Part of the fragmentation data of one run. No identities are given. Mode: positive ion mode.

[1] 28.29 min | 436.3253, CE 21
{341.6082 100, 122.6787 86, 64.8198 81, 234.9715 75, 54.2446 71, 58.5732 71, 70.6372 70, 71.6149 65}

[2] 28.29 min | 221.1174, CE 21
{221.1177 100, 203.0850 47, 90.9767 35}

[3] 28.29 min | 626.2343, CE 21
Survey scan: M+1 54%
{88.9366 100, 476.3505 100, 90.0417 98, 462.1329 92, 512.8162 92, 104.0565 90, 595.3672 90, 205.8840 90, 406.2261 88}

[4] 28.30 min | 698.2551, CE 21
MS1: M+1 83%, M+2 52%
{698.2547 100, 221.0848 64, 295.1042 48, 369.1214 28, 239.0951 26, 225.0426 22, 584.6089 19, 224.1097 18, 92.0755 17, 686.0290 17, 133.1386 17, 199.8348 16, 274.0782 15}

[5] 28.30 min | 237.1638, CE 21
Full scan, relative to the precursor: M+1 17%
{132.0887 100, 131.0855 62, 135.0471 45, 157.9507 42, 113.1127 38, 98.8827 36, 53.9641 35}

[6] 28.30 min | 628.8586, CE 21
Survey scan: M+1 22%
{202.0777 100, 158.9639 37, 304.3044 21, 261.2339 19, 249.0805 17, 600.5574 17, 116.0270 16, 142.8445 16}

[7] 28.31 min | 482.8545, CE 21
{202.0782 100, 203.0847 26, 113.9398 21, 80.9481 20, 61.8996 18, 260.7694 18}

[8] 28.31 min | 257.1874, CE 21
{257.1870 100, 202.0777 55, 195.0122 11, 58.9226 9}

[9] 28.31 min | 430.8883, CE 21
{158.9638 100, 202.0774 89, 98.9841 19, 294.8782 18, 203.0858 16, 172.1735 15, 152.1998 15, 69.0437 13}

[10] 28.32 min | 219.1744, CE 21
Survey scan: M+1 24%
{219.1738 100, 202.0770 34, 64.0844 8, 203.0827 7, 160.8218 7}

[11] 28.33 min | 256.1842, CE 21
{256.1841 100, 194.0093 11, 202.0776 8, 224.9793 1, 56.8898 1}

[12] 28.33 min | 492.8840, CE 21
{102.1276 100, 202.0770 24, 158.9641 17, 492.8833 11, 407.1942 5, 195.7720 5, 152.1815 5, 239.2447 4, 104.0704 4, 148.1721 4, 68.9634 4, 373.4596 4}

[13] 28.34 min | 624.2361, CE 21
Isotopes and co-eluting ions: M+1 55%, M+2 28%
{202.0771 100, 624.2338 51, 221.0844 32, 225.0433 30, 295.1026 28, 369.1203 26, 299.0603 25, 239.0951 20, 408.7312 16, 212.2163 15}

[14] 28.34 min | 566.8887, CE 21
{202.0777 100, 451.8123 17, 552.2120 16, 365.4328 15, 246.1332 14}

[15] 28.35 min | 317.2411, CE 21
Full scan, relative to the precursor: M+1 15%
{102.1277 100, 81.9073 33, 57.9358 32, 113.1266 31, 57.9476 31, 116.1284 30, 247.0585 30}

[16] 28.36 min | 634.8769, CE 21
{76.0793 100, 564.2122 99, 215.1640 97, 634.8732 89, 183.2294 88, 71.9380 78}

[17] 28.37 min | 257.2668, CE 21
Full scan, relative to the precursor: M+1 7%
{257.2667 100, 232.1164 7, 113.8440 6, 103.9132 6, 52.0816 6, 100.9590 5, 68.9951 5}

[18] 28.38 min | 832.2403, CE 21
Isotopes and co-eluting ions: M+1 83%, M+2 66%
{832.2429 100, 355.0699 64, 299.0619 16, 221.0850 15, 239.0951 15, 225.0434 10, 415.0366 9, 281.0517 9, 149.0448 8, 144.8817 7, 429.0884 7, 285.0107 6, 509.2970 6, 141.9317 6, 428.4213 5}

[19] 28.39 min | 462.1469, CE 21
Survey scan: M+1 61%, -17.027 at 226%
{203.0851 100, 386.7527 19, 406.7883 17, 228.9817 16, 132.8257 15}

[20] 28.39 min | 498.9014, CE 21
{86.8623 100, 81.0520 94, 143.8717 91, 71.9967 83, 397.4229 80, 429.6855 78, 279.7689 77, 261.7838 76, 72.0047 76, 61.9082 71}

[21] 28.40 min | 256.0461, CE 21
{256.0459 100, 194.0091 64, 221.2716 7}

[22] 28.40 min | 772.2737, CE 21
{772.2729 100, 221.0840 69, 404.3231 34, 723.6100 34, 320.0709 32, 696.3058 32, 690.2655 31, 192.8816 30}

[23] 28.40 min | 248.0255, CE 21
{248.0254 100, 174.9731 29, 135.9963 17, 64.0396 16, 66.8951 15, 229.2337 15, 67.0322 14, 55.0419 13}

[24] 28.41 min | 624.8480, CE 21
{203.0853 100, 221.0845 35, 299.0613 24, 225.0435 19, 564.5438 19, 151.8968 17, 556.3118 16}

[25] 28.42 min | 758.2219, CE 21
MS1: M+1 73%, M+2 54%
{758.2218 100, 299.0618 26, 281.0508 15, 359.0283 14, 355.0706 13, 429.0883 12, 503.1082 11, 415.0367 11, 221.0843 8, 341.0183 8, 149.0450 8, 239.0951 7, 225.0427 4, 167.0558 3, 295.1043 3, 543.6102 3, 367.1525 3, 403.4015 3, 197.0371 3, 360.0324 2, 151.0561 2}

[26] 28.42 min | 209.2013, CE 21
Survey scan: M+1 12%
{209.2012 100, 203.0860 12, 149.0231 3, 135.0800 2, 125.9315 2, 60.9580 2, 94.1291 2, 177.8265 2, 110.0045 2, 185.1155 2, 204.2518 1}

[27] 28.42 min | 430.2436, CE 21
{158.9642 100, 430.2441 59, 294.8785 27, 62.9155 24}

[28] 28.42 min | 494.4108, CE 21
{403.0959 100, 146.1194 95, 186.8390 95, 58.9187 94, 481.4046 93, 74.0293 87, 115.0533 82, 235.9584 80, 458.4537 79}

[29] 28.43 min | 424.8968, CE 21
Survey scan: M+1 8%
{158.9639 100, 424.8969 57, 288.9221 41, 309.3105 25, 94.0453 22, 184.2042 19, 203.0703 18}

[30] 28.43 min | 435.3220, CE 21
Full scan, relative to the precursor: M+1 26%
{203.0862 100, 377.8055 23, 332.8065 16, 333.8169 15, 358.2754 15, 71.0474 14, 92.8617 13, 157.0241 12}

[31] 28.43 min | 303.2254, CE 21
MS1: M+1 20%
{102.1276 100, 100.8335 51, 50.9365 50, 199.5811 49, 180.1202 49, 188.2752 49, 53.0999 48, 61.4579 46, 94.1893 45, 96.3268 45, 76.5242 45, 59.2624 43, 104.4039 42}

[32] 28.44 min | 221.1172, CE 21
{221.1170 100, 90.9768 29, 161.0962 12, 187.9738 11, 177.9741 9}

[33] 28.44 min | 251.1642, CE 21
{251.1633 100, 219.0108 18, 223.0752 18, 98.9847 18, 82.1106 16, 209.2572 15, 67.9963 15, 231.7738 14, 223.9088 14}

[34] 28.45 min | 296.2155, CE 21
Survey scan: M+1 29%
{296.2158 100, 207.1856 46, 125.1074 24, 90.9767 8, 155.1199 5}

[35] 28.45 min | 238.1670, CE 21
{238.1670 100, 131.0856 24, 132.0891 19, 196.8023 8, 142.0665 7, 59.9481 7, 88.0919 7, 201.1179 7, 228.9134 7, 140.0799 6, 171.7978 6}

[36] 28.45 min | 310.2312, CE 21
{203.0852 100, 310.2311 81, 207.1858 36, 125.1074 19, 172.8072 15, 235.1227 15, 93.9063 14, 159.9417 12}

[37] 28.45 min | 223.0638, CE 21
{223.0633 100, 149.0236 46, 111.0086 37, 119.1161 34, 55.9048 31, 207.8973 30, 69.9149 27, 91.0607 27}

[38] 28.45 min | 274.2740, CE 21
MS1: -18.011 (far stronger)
{274.2744 100, 181.4602 23, 63.4218 22, 157.3229 21, 83.8813 21, 50.1554 20, 141.4968 20, 148.3496 19, 72.0182 18}

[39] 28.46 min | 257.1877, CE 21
{257.1873 100, 76.0917 10, 91.8588 9, 79.0601 9}

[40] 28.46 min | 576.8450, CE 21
{203.0856 100, 102.8555 20, 341.2595 18, 304.6995 16}

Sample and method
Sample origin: Homo sapiens; human cytomegalovirus
Instrument: Thermo Orbitrap Exploris 240
Sample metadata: dose: 100 ug/mL; treatment: HCMV infection with phosphonoacetic acid; time: 72 hours post infection; strain: primary human foreskin fibroblasts (HFF); material: cultured primary fibroblast cells; method: positive mode, reversed phase C18
Project: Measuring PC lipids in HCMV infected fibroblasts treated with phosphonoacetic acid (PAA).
